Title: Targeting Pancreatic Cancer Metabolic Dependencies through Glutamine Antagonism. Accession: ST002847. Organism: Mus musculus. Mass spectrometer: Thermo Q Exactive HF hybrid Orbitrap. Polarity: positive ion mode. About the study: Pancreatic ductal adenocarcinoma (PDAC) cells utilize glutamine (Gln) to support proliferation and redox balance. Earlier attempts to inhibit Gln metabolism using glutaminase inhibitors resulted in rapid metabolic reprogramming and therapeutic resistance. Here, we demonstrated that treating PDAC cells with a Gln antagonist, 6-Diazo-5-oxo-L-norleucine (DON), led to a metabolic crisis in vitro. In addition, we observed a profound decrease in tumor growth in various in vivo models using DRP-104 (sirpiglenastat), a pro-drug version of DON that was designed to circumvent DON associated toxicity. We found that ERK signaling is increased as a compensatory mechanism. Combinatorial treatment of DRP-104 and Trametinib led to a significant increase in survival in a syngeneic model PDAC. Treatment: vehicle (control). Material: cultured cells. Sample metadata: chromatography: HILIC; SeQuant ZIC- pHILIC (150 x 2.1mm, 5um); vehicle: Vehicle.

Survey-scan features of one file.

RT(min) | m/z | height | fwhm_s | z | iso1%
24.93 | 932.7010 | 9.4e4 | 14 | - | -
24.93 | 142.9666 | 8.7e4 | 21 | - | -
24.93 | 455.8630 | 8.7e4 | 15 | - | -
24.93 | 824.7650 | 8.7e4 | 16 | - | -
24.93 | 78.0665 | 8.4e4 | 10 | - | -
24.93 | 822.7400 | 8.4e4 | 21 | - | -
24.93 | 121.9849 | 8.3e4 | 16 | - | -
24.93 | 78.0707 | 7.9e4 | 17 | - | -
24.93 | 813.7731 | 7.5e4 | 12 | - | -
24.93 | 78.0391 | 7.2e4 | 24 | - | -
24.93 | 121.9883 | 7.0e4 | 24 | - | -
24.93 | 853.7927 | 6.7e4 | 19 | - | -
24.93 | 121.9431 | 6.6e4 | 11 | - | -
24.93 | 542.3194 | 5.9e4 | 18 | - | -
24.93 | 572.8491 | 5.8e4 | 16 | - | -
24.93 | 121.9481 | 5.4e4 | 29 | - | -
24.93 | 78.0593 | 5.1e4 | 19 | - | -
24.93 | 78.0454 | 5.0e4 | 29 | - | -
24.93 | 753.7472 | 4.8e4 | 16 | - | -
24.93 | 93.7955 | 4.7e4 | 28 | - | -
24.93 | 78.0810 | 4.7e4 | 16 | - | -
24.93 | 582.3380 | 4.5e4 | 13 | - | -
24.93 | 122.0015 | 4.5e4 | 23 | - | -
24.93 | 275.0747 | 4.4e4 | 28 | - | -
24.93 | 467.3425 | 3.9e4 | 20 | - | -
24.93 | 78.1087 | 3.8e4 | 22 | - | -
24.93 | 737.5999 | 3.1e4 | 16 | - | -
24.96 | 78.0532 | 2.1e5 | 12 | - | -
24.96 | 623.8280 | 1.5e5 | 19 | - | -
24.96 | 128.6086 | 1.5e5 | 20 | - | -
24.96 | 594.8011 | 1.4e5 | 17 | - | -
24.96 | 656.8006 | 1.0e5 | 11 | - | -
24.96 | 78.0873 | 9.4e4 | 15 | - | -
24.96 | 593.8050 | 9.4e4 | 20 | - | -
24.96 | 214.0282 | 9.1e4 | 40 | - | -
24.96 | 731.7499 | 8.9e4 | 18 | - | -
24.96 | 78.0687 | 8.3e4 | 22 | - | -
24.96 | 426.8676 | 8.2e4 | 22 | - | -
24.96 | 121.9771 | 8.0e4 | 27 | - | -
24.96 | 633.8492 | 7.2e4 | 19 | - | -
24.96 | 78.0699 | 7.0e4 | 21 | - | -
24.96 | 152.9483 | 6.9e4 | 28 | - | -
24.96 | 359.2394 | 6.0e4 | 26 | - | -
24.96 | 487.7287 | 5.8e4 | 23 | - | -
24.96 | 862.8108 | 4.6e4 | 19 | - | -
24.96 | 78.0567 | 4.3e4 | 21 | - | -
24.96 | 78.0184 | 4.0e4 | 22 | - | -
24.99 | 78.0517 | 2.1e5 | 11 | - | -
24.99 | 129.2996 | 1.3e5 | 26 | - | -
24.99 | 234.9836 | 1.2e5 | 15 | - | -
24.99 | 274.9941 | 1.0e5 | 12 | - | -
24.99 | 78.0859 | 8.4e4 | 22 | - | -
24.99 | 316.9061 | 7.6e4 | 22 | - | -
24.99 | 488.8351 | 7.3e4 | 18 | - | -
24.99 | 553.3106 | 6.7e4 | 17 | - | -
24.99 | 78.0407 | 6.7e4 | 23 | - | -
24.99 | 128.5095 | 6.7e4 | 11 | - | -
24.99 | 121.9555 | 5.4e4 | 13 | - | -
24.99 | 168.9857 | 5.4e4 | 16 | - | -
24.99 | 216.8425 | 4.7e4 | 26 | - | -
24.99 | 340.9973 | 4.5e4 | 8 | - | -
25.01 | 121.9959 | 2.3e5 | 20 | - | -
25.01 | 128.6076 | 1.9e5 | 15 | - | -
25.01 | 78.0748 | 1.8e5 | 22 | - | -
25.01 | 129.0070 | 1.5e5 | 13 | - | -
25.01 | 130.1592 | 5.3e4 | 13 | - | -
25.01 | 121.9071 | 4.3e4 | 6 | - | -
25.04 | 129.3008 | 1.7e5 | 28 | - | -
25.04 | 290.8836 | 4.9e4 | 35 | - | -
25.04 | 273.8341 | 3.7e4 | 28 | - | -
25.04 | 167.9781 | 3.6e4 | 16 | - | -
25.04 | 235.7716 | 3.5e4 | 11 | - | -
25.04 | 104.0085 | 3.4e4 | 17 | - | -
25.06 | 78.0754 | 1.1e5 | 7 | - | -
25.06 | 121.9805 | 1.0e5 | 26 | - | -
25.06 | 78.0777 | 9.6e4 | 24 | - | -
25.06 | 78.0797 | 6.1e4 | 24 | - | -
25.08 | 121.9968 | 1.7e5 | 8 | - | -
25.08 | 185.1272 | 5.1e4 | 44 | - | -
25.10 | 78.0863 | 6.3e4 | 29 | - | -
25.10 | 132.9648 | 5.5e4 | 14 | - | -
25.10 | 168.9705 | 5.5e4 | 7 | - | -
25.10 | 186.9118 | 5.3e4 | 15 | - | -
25.10 | 487.9111 | 5.3e4 | 14 | - | -
25.10 | 329.0043 | 3.6e4 | 19 | - | -
25.10 | 125.1075 | 3.2e4 | 19 | - | -
25.12 | 362.0219 | 8.0e4 | 45 | - | -
25.12 | 129.0111 | 3.9e4 | 12 | - | -
25.12 | 128.9191 | 3.1e4 | 10 | - | -
25.16 | 128.6091 | 7.6e4 | 5 | - | -
25.18 | 78.0745 | 8.8e4 | 6 | - | -
25.18 | 142.9481 | 3.2e4 | 17 | - | -
25.20 | 103.9557 | 1.4e5 | 70 | - | -
25.20 | 180.9639 | 4.8e4 | 20 | - | -
25.20 | 817.7184 | 4.7e4 | 9 | - | -
25.22 | 121.9723 | 8.6e4 | 5 | - | -
25.22 | 115.1232 | 3.9e4 | 34 | - | -
25.22 | 828.0910 | 3.0e4 | 5 | - | -
25.24 | 128.9808 | 1.6e5 | 7 | - | -
25.29 | 121.9967 | 3.6e4 | 9 | - | -
25.29 | 132.9648 | 3.5e4 | 42 | - | -
25.35 | 111.0919 | 9.8e4 | 49 | - | -
25.39 | 121.9663 | 1.7e5 | 12 | - | -
25.46 | 212.1523 | 3.0e4 | 7 | - | -
25.53 | 139.1230 | 7.0e4 | 54 | - | -
25.56 | 212.1508 | 5.2e4 | 14 | - | -
25.56 | 228.1956 | 3.5e4 | 87 | - | -
25.60 | 226.9043 | 3.2e4 | 20 | - | -
25.67 | 186.9120 | 3.3e4 | 21 | - | -
25.74 | 290.8836 | 1.9e5 | 13 | - | -
25.74 | 356.8548 | 8.4e4 | 13 | - | -
25.74 | 396.8474 | 6.1e4 | 13 | - | -
25.74 | 462.8184 | 3.8e4 | 13 | - | -
25.77 | 184.9200 | 1.0e5 | 14 | - | -
25.81 | 306.8574 | 1.4e5 | 11 | - | -
25.81 | 372.8288 | 5.7e4 | 11 | - | -
25.81 | 212.0401 | 4.9e4 | 13 | - | -
25.81 | 412.8211 | 3.8e4 | 11 | - | -
25.81 | 212.1490 | 3.6e4 | 4 | - | -
25.84 | 266.8652 | 1.9e5 | 11 | - | -
25.84 | 188.1757 | 1.3e5 | 179 | 1 | 8
25.86 | 103.9558 | 9.2e4 | 18 | - | -
25.86 | 388.8027 | 4.8e4 | 11 | - | -
25.91 | 78.9563 | 1.7e5 | 51 | - | -
25.91 | 200.8939 | 1.0e5 | 16 | - | -
25.91 | 322.8312 | 9.2e4 | 14 | - | -
25.91 | 212.1509 | 5.9e4 | 13 | - | -
25.91 | 404.7764 | 4.3e4 | 40 | - | -
25.93 | 282.8391 | 2.0e5 | 40 | - | -
25.95 | 338.8052 | 8.6e4 | 34 | - | -
26.05 | 300.8109 | 5.5e4 | 27 | - | -
26.05 | 245.9784 | 5.0e4 | 21 | - | -
26.05 | 212.1522 | 3.9e4 | 14 | - | -
26.07 | 232.8415 | 4.6e4 | 21 | - | -
26.07 | 370.7527 | 3.4e4 | 18 | - | -
26.09 | 96.9282 | 1.8e5 | 25 | - | -
26.09 | 421.1722 | 5.8e4 | 57 | - | -
26.12 | 216.8675 | 1.3e5 | 33 | - | -
26.12 | 314.7866 | 1.1e5 | 19 | - | -
26.12 | 212.0401 | 4.7e4 | 18 | - | -
26.12 | 436.7240 | 4.0e4 | 22 | - | -
26.12 | 316.7847 | 3.8e4 | 18 | - | -
26.14 | 354.7787 | 8.7e4 | 23 | - | -
26.14 | 232.0402 | 7.2e4 | 30 | - | -
26.14 | 121.9706 | 3.7e4 | 34 | - | -
26.16 | 103.9558 | 9.3e4 | 12 | - | -
26.16 | 138.9194 | 7.8e4 | 37 | - | -
26.25 | 420.7504 | 4.4e4 | 32 | - | -
26.28 | 212.1518 | 5.8e4 | 8 | - | -
26.28 | 121.9698 | 3.3e4 | 14 | - | -
26.28 | 284.8370 | 3.1e4 | 39 | - | -
26.32 | 121.9663 | 1.6e5 | 41 | - | -
26.44 | 266.8653 | 1.5e5 | 17 | - | -
26.44 | 103.9558 | 9.4e4 | 12 | - | -
26.44 | 212.0406 | 5.5e4 | 23 | - | -
26.44 | 388.8027 | 4.2e4 | 15 | - | -
26.46 | 306.8574 | 7.7e4 | 17 | - | -
26.51 | 121.9709 | 3.6e4 | 13 | - | -
26.53 | 228.0064 | 4.3e4 | 40 | - | -
26.53 | 372.8286 | 3.5e4 | 18 | - | -
26.55 | 209.0689 | 3.0e4 | 47 | - | -
26.58 | 250.8914 | 1.4e5 | 25 | - | -
26.58 | 290.8835 | 8.0e4 | 31 | - | -
26.58 | 180.9039 | 4.3e4 | 32 | - | -
26.62 | 184.9201 | 6.5e4 | 29 | - | -
26.64 | 356.8549 | 3.5e4 | 31 | - | -
26.74 | 103.9558 | 8.5e4 | 7 | - | -
26.83 | 212.0388 | 6.7e4 | 32 | 1 | 15
26.83 | 212.1492 | 3.8e4 | 11 | - | -
26.92 | 274.9096 | 1.0e5 | 77 | - | -
26.92 | 228.1958 | 3.1e4 | 43 | - | -
26.97 | 103.9558 | 9.3e4 | 21 | - | -
27.01 | 121.9699 | 3.5e4 | 7 | - | -
27.04 | 212.1507 | 6.7e4 | 49 | - | -
27.08 | 212.0402 | 5.6e4 | 14 | 1 | 14
27.13 | 340.8813 | 3.7e4 | 92 | - | -
27.22 | 121.9708 | 3.4e4 | 8 | - | -
27.29 | 103.9558 | 8.9e4 | 15 | - | -
27.38 | 121.9670 | 1.3e5 | 4 | - | -
27.43 | 103.9558 | 8.6e4 | 11 | - | -
27.47 | 121.9710 | 3.5e4 | 15 | - | -
27.52 | 121.9663 | 1.9e5 | 11 | - | -
27.65 | 103.9558 | 8.7e4 | 8 | - | -
27.65 | 212.0406 | 5.9e4 | 11 | - | -
27.74 | 121.9663 | 2.0e5 | 8 | - | -
27.74 | 103.9558 | 9.4e4 | 15 | - | -
27.79 | 212.0345 | 6.8e4 | 18 | - | -
27.81 | 121.9674 | 1.2e5 | 5 | - | -
27.86 | 212.0344 | 7.5e4 | 76 | - | -
27.91 | 212.0389 | 7.0e4 | 29 | - | -
28.02 | 121.9665 | 1.6e5 | 10 | - | -
28.02 | 121.9697 | 3.7e4 | 21 | - | -
28.09 | 212.0344 | 7.9e4 | 110 | - | -
28.09 | 212.0405 | 5.0e4 | 12 | - | -
28.11 | 217.1068 | 3.8e4 | 178 | - | -
28.20 | 103.9558 | 9.3e4 | 21 | - | -
28.20 | 212.1509 | 7.5e4 | 18 | 1 | 9
28.25 | 252.0484 | 4.8e4 | 30 | - | -
28.32 | 121.9708 | 4.0e4 | 18 | - | -
28.34 | 121.9717 | 3.5e4 | 10 | - | -
28.41 | 212.1511 | 7.5e4 | 21 | - | -
28.41 | 121.9719 | 3.7e4 | 11 | - | -
28.41 | 197.0169 | 3.0e4 | 48 | - | -
28.50 | 103.9558 | 9.4e4 | 21 | - | -
28.57 | 121.9735 | 3.2e4 | 5 | - | -
28.64 | 212.0385 | 7.8e4 | 18 | 1 | 14
28.75 | 212.1498 | 7.2e4 | 11 | - | -
28.77 | 103.9558 | 8.4e4 | 15 | - | -
28.86 | 121.9663 | 1.7e5 | 18 | - | -
28.98 | 212.0390 | 8.4e4 | 19 | - | -
29.00 | 103.9558 | 8.4e4 | 25 | - | -
29.00 | 252.0484 | 4.5e4 | 37 | - | -
29.00 | 121.9695 | 4.0e4 | 12 | - | -
29.09 | 121.9701 | 3.7e4 | 11 | - | -
29.23 | 121.9663 | 1.8e5 | 15 | - | -
29.23 | 212.1497 | 7.2e4 | 14 | - | -
29.30 | 252.0483 | 5.0e4 | 30 | - | -
29.30 | 121.9431 | 3.2e4 | 14 | - | -
29.32 | 212.1515 | 8.6e4 | 11 | - | -
29.41 | 212.0400 | 8.2e4 | 19 | - | -
29.41 | 78.0579 | 3.1e4 | 10 | - | -
29.41 | 121.9894 | 3.0e4 | 32 | - | -
29.44 | 121.9663 | 2.0e5 | 25 | - | -
29.46 | 212.1496 | 5.9e4 | 7 | - | -
29.53 | 103.9558 | 8.7e4 | 17 | - | -
29.57 | 212.1527 | 3.7e4 | 10 | - | -
29.62 | 121.9667 | 1.6e5 | 14 | - | -
29.64 | 212.0386 | 7.9e4 | 15 | - | -
29.78 | 121.9892 | 3.0e4 | 19 | - | -
29.82 | 212.0402 | 6.9e4 | 7 | - | -
